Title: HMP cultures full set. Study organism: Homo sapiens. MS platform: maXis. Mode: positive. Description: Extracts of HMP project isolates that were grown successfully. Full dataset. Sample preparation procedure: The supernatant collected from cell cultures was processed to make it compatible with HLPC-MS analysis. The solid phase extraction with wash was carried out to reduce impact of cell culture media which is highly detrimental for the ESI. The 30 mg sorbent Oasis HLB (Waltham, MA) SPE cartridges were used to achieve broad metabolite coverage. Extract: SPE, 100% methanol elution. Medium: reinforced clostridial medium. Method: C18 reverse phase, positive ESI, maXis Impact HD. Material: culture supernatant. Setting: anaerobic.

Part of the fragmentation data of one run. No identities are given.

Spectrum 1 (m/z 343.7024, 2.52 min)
112.0859 10
120.0792 11
127.0853 8
142.0966 24
156.0930 16
169.1082 14
186.1344 11
214.1290 31
229.1544 100
230.1577 8

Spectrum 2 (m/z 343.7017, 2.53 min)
120.0774 9
127.0841 10
142.0980 21
156.0924 15
186.1287 11
197.1026 12
214.1251 25
229.1532 100
230.1574 12
311.1831 22

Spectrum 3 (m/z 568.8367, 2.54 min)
86.0955 12
110.0691 10
129.1005 15
133.0587 7
198.1205 8
226.1167 24
227.1217 8
230.1121 100
231.1181 7
468.2471 7

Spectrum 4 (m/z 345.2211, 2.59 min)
86.0952 31
110.0704 100
116.0685 59
166.0605 12
178.1329 66
223.1542 58
229.1539 80
230.1582 10
251.1480 94
252.1515 12

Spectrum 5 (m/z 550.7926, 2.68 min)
136.0740 36
155.0802 22
183.1482 15
217.1328 15
230.1123 100
231.1156 11
235.1427 15
245.1270 10
337.2230 13
365.2190 14

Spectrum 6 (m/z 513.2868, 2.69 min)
84.0432 10
120.0791 25
171.1482 33
195.1119 10
199.1429 18
217.1327 16
245.1127 100
246.1171 13
342.1797 13
455.2642 15

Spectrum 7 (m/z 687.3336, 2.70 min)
110.0714 12
120.0795 23
183.1454 12
185.0959 13
212.1020 14
217.0791 18
229.1546 100
230.1537 17
440.2503 26
685.3651 24

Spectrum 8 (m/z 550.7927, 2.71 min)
136.0737 36
155.0798 19
217.1325 16
230.1129 100
231.1152 12
235.1438 18
245.1276 12
263.1367 11
337.2226 13
365.2173 18

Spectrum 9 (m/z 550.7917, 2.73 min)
86.0954 14
120.0784 16
136.0727 32
155.0803 25
183.1474 15
217.1328 19
230.1122 100
235.1429 14
337.2215 17
365.2172 28

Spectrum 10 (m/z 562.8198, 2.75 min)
118.0846 43
120.0789 48
171.1480 69
199.1062 33
199.1418 38
217.1323 44
227.1009 49
245.1258 38
342.1799 38
344.1799 100

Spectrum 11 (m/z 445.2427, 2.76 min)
127.0852 19
136.0736 100
155.0798 13
217.1338 20
229.1534 60
235.1424 56
245.1285 17
263.1376 21
383.2265 46
399.2020 29

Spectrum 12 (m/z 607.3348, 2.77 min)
86.0941 13
136.0739 14
155.0803 9
185.1629 9
213.1565 8
230.1124 100
231.1185 8
245.1286 8
252.1344 7
365.2168 11

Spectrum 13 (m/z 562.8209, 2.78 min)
118.0843 31
120.0791 35
171.1481 62
199.1069 32
199.1425 39
217.1315 34
227.1012 40
245.1243 26
342.1794 33
344.1805 100

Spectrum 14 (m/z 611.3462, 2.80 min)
86.0943 17
101.0698 9
120.0789 12
169.1317 26
197.1263 27
245.1119 100
246.1150 10
296.1941 17
395.2625 11
583.3206 15

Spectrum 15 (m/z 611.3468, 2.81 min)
86.0940 11
120.0796 11
169.1320 18
197.1263 20
245.1123 100
246.1149 11
295.1862 7
296.1937 18
395.2637 9
583.3197 9

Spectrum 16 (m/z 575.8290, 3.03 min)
98.0925 31
120.0791 50
197.1636 78
199.1078 63
225.1575 33
227.1041 40
229.1153 29
342.1802 35
344.1799 100
455.2661 28

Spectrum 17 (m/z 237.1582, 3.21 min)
121.0713 10
122.0778 6
134.0826 8
135.0951 10
163.0863 17
181.0940 43
191.0606 6
191.1546 6
219.1444 16
237.1569 100

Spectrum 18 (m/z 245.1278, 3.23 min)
120.0774 25
121.0876 10
148.0790 10
154.0716 13
155.0609 10
166.0754 14
197.1393 21
218.0390 16
237.0806 10
245.1240 100

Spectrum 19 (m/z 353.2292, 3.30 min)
116.0681 10
125.0984 10
145.0074 10
158.0621 9
274.1024 9
308.2498 9
338.2444 11
347.0902 10
351.2097 19
353.2306 100

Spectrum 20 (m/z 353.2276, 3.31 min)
79.0520 7
95.0848 6
116.9810 6
175.0633 6
175.0797 5
228.1312 5
310.1459 6
341.6539 5
351.2054 11
353.2279 100

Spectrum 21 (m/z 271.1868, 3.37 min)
117.0727 2
135.0790 3
159.0682 3
172.0746 2
195.1348 7
228.1340 3
247.0945 2
255.1560 8
256.2637 2
271.1868 100

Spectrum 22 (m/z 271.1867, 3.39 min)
107.0840 12
149.1332 13
195.1373 13
221.0768 11
225.0415 12
238.1306 11
243.1207 15
255.1530 18
258.1349 12
271.1844 100

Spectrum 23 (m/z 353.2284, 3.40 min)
105.0680 10
119.0830 11
131.0877 11
157.0995 12
185.0453 16
209.1248 15
335.2173 14
337.2677 12
351.2144 16
353.2308 100

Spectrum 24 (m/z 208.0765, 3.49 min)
84.9566 11
97.9923 6
114.0868 6
125.9842 11
143.9935 12
162.0057 6
165.0252 23
178.0289 11
191.0629 6
208.0754 100

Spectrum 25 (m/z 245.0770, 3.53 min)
98.0539 7
120.0610 4
120.0792 21
163.1265 5
172.0281 4
190.9847 4
203.0264 7
214.0899 5
228.9939 4
245.0772 100

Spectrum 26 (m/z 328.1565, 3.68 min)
121.0635 5
132.0092 100
133.0146 8
155.0504 11
183.0446 7
208.0791 5
226.0983 5
255.0699 9
272.0923 55
273.1034 12

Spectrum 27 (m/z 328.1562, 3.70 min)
86.0044 14
98.9784 12
132.0095 100
155.0546 11
168.1015 21
183.0446 15
226.0875 11
244.1256 10
272.0911 61
273.0868 10

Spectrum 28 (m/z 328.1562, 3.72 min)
132.0096 100
155.0508 8
167.0983 8
168.0942 21
183.0500 12
208.0771 9
226.0903 9
272.0952 85
273.0951 12
328.1555 11

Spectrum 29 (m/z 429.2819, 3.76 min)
119.0814 4
133.0646 11
156.9727 3
257.2070 6
263.1472 3
384.1713 3
387.2401 8
388.2267 3
393.1456 3
429.2807 100

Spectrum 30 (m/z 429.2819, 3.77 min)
81.0728 4
109.0647 6
133.0640 32
152.0809 4
177.0216 4
194.1424 5
296.9291 5
299.1497 4
342.1802 5
429.2832 100

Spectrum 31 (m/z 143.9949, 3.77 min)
79.0170 40
88.0212 85
91.0267 10
97.0267 100
101.9876 11
102.0311 22
103.0643 11
111.0335 15
120.0466 15
122.0156 26

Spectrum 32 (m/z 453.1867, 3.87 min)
120.0788 8
155.0081 8
200.0589 9
201.0846 11
216.9987 8
337.0775 10
347.2017 10
354.6957 10
413.1057 13
453.1917 100

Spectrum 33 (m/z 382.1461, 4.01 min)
123.1142 10
213.0335 100
268.1634 9
269.1080 10
271.1634 10
287.1570 11
335.1471 75
336.1452 10
337.1188 13
382.1459 59

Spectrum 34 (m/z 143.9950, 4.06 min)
79.0172 43
84.9579 6
88.0212 100
88.0997 8
97.0262 26
100.0333 15
110.9964 10
111.0388 14
112.0375 10
125.0185 8

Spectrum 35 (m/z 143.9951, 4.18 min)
79.0169 29
88.0216 100
97.0274 37
100.0310 13
111.0376 4

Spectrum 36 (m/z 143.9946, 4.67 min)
79.0201 97
88.0216 100
97.0277 84
98.0580 9
100.0305 59
109.0374 17
113.0319 17
120.0397 52

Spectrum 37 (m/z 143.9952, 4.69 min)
82.0190 20
87.9997 18
88.0211 100
90.0157 25
91.0219 28
97.0296 45
100.0243 19
102.0364 27
109.0347 18
111.0396 64

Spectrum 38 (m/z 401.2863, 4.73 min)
138.0345 1
181.0231 1
201.0141 1
281.2245 1
283.2601 12
284.2228 1
343.1567 1
345.1887 1
360.2003 1
401.2856 100

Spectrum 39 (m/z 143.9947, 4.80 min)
79.0860 10
84.9568 24
84.9757 10
88.0222 100
91.0298 13
97.0283 56
100.0297 20
109.0358 10
111.0379 34
122.0182 19

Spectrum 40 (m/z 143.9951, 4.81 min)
79.0168 49
84.9586 26
88.0210 100
97.0264 75
102.0323 29
102.1347 15
111.0345 12
113.0344 12
121.9628 13
125.9849 14

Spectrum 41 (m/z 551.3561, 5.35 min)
132.1021 9
164.9313 6
189.9731 7
212.0549 7
302.1615 7
310.0668 7
469.2809 9
487.0310 8
510.7673 9
551.3569 100

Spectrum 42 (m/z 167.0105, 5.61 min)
83.0592 15
84.0401 9
84.9582 100
102.9680 16
116.0016 8
120.0870 12
121.0839 9
125.9850 10
137.1060 11
142.9516 8

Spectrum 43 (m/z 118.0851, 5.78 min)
111.0113 10
118.0854 100

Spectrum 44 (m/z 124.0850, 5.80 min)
79.0151 11
83.0570 12
88.0233 29
90.0137 13
97.0285 24
100.0295 20
107.0544 10
109.0336 14
124.0865 100

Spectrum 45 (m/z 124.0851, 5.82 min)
79.0197 5
83.0562 6
88.0212 37
90.0174 8
99.0254 12
100.0292 9
109.0354 9
124.0843 100

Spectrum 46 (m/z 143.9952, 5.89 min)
79.0167 15
81.0142 7
85.0628 6
88.0217 100
91.0286 7
97.0261 61
102.0400 6
111.0388 43
119.0412 5
122.0184 4

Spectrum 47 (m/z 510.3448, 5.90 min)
115.0171 7
160.9221 5
244.0789 9
288.9234 7
311.2939 100
312.2983 26
430.3878 8
462.7389 6
489.2226 5
510.3465 35

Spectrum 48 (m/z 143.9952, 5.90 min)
79.0157 48
88.0215 100
89.8947 9
90.0157 9
92.0814 17
100.0303 36
111.0376 78
120.0423 23
121.9634 23
125.0226 14

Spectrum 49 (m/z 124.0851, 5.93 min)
79.0173 12
80.0528 9
82.0239 14
84.9589 16
88.0221 22
93.9521 9
97.0308 14
100.0358 11
101.0136 9
124.0842 100

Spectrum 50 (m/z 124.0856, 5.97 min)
84.0397 6
84.9598 5
88.0201 13
89.0198 10
90.0183 8
100.0329 13
109.0369 9
124.0854 100

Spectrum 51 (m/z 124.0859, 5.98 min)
83.0595 10
84.0756 8
90.0204 17
92.0375 9
97.0262 18
99.0197 11
100.0257 4
102.9711 5
124.0850 100

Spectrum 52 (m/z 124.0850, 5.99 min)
82.9451 6
84.9587 3
88.0225 10
97.0269 40
100.0261 10
101.0287 8
113.0396 8
120.9606 5
124.0847 100

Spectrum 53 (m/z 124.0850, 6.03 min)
79.0146 9
81.0144 6
84.9592 8
88.0233 16
97.0281 9
100.0320 11
103.0739 11
111.0294 10
124.0863 100

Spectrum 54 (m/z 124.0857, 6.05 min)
79.0181 7
86.0182 9
88.0218 16
89.0204 15
97.0276 19
99.0219 14
100.0300 13
109.0355 12
111.0402 9
124.0856 100

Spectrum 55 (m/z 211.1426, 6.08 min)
84.9571 17
86.0944 9
98.0598 13
127.0879 6
138.1391 8
152.9456 13
154.0720 6
170.0089 8
183.1420 19
211.1409 100

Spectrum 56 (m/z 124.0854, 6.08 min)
81.0142 10
84.0435 9
91.0273 11
122.0241 7
124.0824 100

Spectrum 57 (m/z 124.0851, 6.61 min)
81.0041 14
97.0715 6
99.0223 13
124.0842 100

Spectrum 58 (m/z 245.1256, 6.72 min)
101.0045 16
120.0661 16
120.0804 41
124.0865 24
154.0716 16
197.1277 20
197.9914 16
198.9700 14
203.1042 15
245.1249 100

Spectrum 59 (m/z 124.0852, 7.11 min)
80.0348 7
97.0223 8
124.0853 100

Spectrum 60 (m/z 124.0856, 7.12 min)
97.0293 8
107.0603 8
124.0846 100

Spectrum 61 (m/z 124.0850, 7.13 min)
96.0824 5
108.0610 3
124.0843 100

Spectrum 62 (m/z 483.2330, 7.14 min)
80.9395 73
142.9383 100
185.8844 54
230.1970 59
237.9772 78
242.8485 61
311.0606 61
320.9212 61
389.1815 83
427.9028 61

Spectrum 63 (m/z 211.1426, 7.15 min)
86.0975 11
88.9664 10
98.0618 8
127.0916 8
128.0576 8
154.0707 8
183.1509 13
185.1651 6
187.9915 7
211.1414 100

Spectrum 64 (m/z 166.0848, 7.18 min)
84.9565 7
107.0635 4
120.0785 100
121.0830 13
124.0841 11
125.0457 6
142.9638 8
148.0896 5
161.9965 5
166.0860 20

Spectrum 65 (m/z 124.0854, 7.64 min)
79.0527 2
83.0463 3
83.0586 2
91.0246 4
107.0584 4
124.0852 100

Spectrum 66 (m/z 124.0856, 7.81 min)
98.0600 5
107.0604 6
124.0870 100

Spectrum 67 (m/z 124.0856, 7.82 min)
123.0568 3
123.0910 11
124.0854 100

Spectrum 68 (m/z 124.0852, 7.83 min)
81.0500 4
83.0573 4
124.0839 100

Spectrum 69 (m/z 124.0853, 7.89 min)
84.0802 6
108.0616 5
124.0857 100

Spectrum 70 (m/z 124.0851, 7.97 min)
84.0441 4
96.0809 4
107.0619 5
124.0860 100

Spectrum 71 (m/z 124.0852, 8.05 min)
82.9450 4
83.0585 5
84.0626 5
108.0628 4
124.0857 100

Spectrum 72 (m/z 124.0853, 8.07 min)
83.0640 5
91.0268 6
124.0852 100

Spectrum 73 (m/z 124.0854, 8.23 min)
83.0580 4
124.0850 100

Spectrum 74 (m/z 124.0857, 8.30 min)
81.0533 3
84.0412 4
107.0594 3
124.0846 100

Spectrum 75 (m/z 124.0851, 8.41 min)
81.0328 1
82.0501 2
82.9452 2
83.0597 8
84.0575 2
88.0197 1
107.0605 3
124.0858 100

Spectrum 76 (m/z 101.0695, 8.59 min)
83.0827 11
101.0688 100

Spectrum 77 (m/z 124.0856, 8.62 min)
83.0576 4
107.0673 2
124.0858 100

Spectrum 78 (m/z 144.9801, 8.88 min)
85.0382 9
85.0567 6
103.0467 8
104.0450 5
117.0459 6
121.9645 100
123.9622 13
131.9617 16
144.9794 21

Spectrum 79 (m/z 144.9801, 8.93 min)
87.0176 8
101.0704 5
121.9632 100
123.9599 36
131.9597 38
144.9782 22

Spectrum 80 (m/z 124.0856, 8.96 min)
83.0565 7
84.0393 2
97.0760 2
107.0470 1
124.0850 100

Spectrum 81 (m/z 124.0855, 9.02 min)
83.0597 5
85.0491 2
107.0587 2
124.0857 100

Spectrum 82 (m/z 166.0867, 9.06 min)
83.0625 7
93.0711 7
107.0463 11
120.0791 100
124.0346 23
124.0854 40
125.1055 8
127.0870 8
149.0890 13
166.0906 16

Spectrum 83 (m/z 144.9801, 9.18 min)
85.0396 7
104.0449 13
121.9640 100
122.9679 5
131.9602 6
144.9791 21

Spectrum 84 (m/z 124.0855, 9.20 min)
82.9440 2
84.0411 2
84.0747 1
99.9475 2
107.0566 3
124.0854 100

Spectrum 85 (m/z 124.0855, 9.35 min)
83.0583 3
124.0853 100

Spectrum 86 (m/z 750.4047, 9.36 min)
173.1292 11
175.1116 7
219.0916 8
331.1450 8
693.3521 14
694.3502 10
709.3833 100
710.3828 40
711.3829 50
712.3794 17

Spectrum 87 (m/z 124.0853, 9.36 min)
123.0877 23
124.0355 5
124.0855 100

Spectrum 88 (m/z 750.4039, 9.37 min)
219.0912 6
299.0224 7
471.1467 8
693.3500 14
694.3491 6
709.3789 100
710.3807 40
711.3798 50
712.3757 14
713.3759 5

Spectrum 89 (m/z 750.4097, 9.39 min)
331.1385 7
471.1530 6
489.1635 5
693.3469 24
694.3299 7
695.3301 7
709.3823 100
710.3866 40
711.3780 52
712.3932 13

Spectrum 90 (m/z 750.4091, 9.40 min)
219.0937 8
487.1830 6
653.3149 7
693.3481 20
694.3561 7
695.3473 10
709.3824 100
710.3824 51
711.3822 50
712.3777 13

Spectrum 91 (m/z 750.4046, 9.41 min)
175.1095 14
471.1500 15
473.1472 8
693.3366 19
694.3537 11
695.3405 12
709.3767 100
710.3819 61
711.3790 41
712.3779 16

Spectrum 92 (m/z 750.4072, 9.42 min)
331.1424 5
693.3506 5
694.3504 4
709.3791 100
710.3806 42
711.3793 38
712.3805 11

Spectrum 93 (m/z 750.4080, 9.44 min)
219.0914 4
331.1422 6
693.3499 6
709.3797 100
710.3854 46
711.3802 42
712.3865 15
713.3895 4

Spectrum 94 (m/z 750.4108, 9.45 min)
175.1150 5
219.0916 6
471.1493 5
693.3484 6
694.3523 5
696.3488 6
709.3829 100
710.3853 52
711.3832 48
712.3801 12

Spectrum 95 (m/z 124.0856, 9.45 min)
83.0603 4
84.0413 2
107.0701 2
109.0750 2
124.0853 100

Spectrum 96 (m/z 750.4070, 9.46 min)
219.0933 6
271.0728 6
693.3541 8
694.3514 6
695.3420 6
709.3811 100
710.3866 40
711.3832 49
712.3836 22
713.3778 4

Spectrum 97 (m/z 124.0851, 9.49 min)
83.0608 4
107.0580 3
124.0853 100

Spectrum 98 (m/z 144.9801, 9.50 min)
102.0650 5
121.9652 100
123.9639 30
128.0538 5
129.0269 6
131.9592 33
144.9795 36

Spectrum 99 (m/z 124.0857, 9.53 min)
83.0570 6
124.0864 100

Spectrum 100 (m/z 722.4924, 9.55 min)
251.0435 9
327.0755 17
439.2028 16
495.2661 33
496.2715 13
607.3911 10
663.4545 29
664.4522 11
685.4348 100
686.4406 27

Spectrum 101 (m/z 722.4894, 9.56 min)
327.0772 11
383.1388 8
439.2006 16
495.2654 31
496.2664 8
551.3301 7
663.4519 27
664.4568 13
685.4369 100
686.4429 26

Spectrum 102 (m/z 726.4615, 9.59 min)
685.4355 100
686.4406 45
687.4406 11

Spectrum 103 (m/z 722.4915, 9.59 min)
439.2063 5
495.2695 7
607.3855 5
663.4531 12
664.4523 7
685.4348 100
686.4393 34

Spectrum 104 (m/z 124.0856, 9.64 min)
83.0616 5
107.0567 4
124.0855 100

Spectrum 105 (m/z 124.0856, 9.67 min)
83.0574 5
107.0587 3
124.0844 100

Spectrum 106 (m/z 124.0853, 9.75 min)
123.0895 10
124.0846 100

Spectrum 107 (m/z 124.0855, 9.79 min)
79.0532 4
83.0596 3
84.0444 3
124.0862 100

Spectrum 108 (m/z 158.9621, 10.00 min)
90.9753 100
108.9873 6
112.9804 9
135.9728 5
141.0394 9

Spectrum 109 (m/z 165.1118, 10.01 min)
95.0551 5
104.0503 7
108.0510 5
109.0733 7
124.0886 7
126.0852 11
131.0567 6
148.0823 13
149.0752 5
165.1109 100

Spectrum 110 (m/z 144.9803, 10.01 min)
121.9644 100
123.9630 13
131.9586 10
144.9806 18
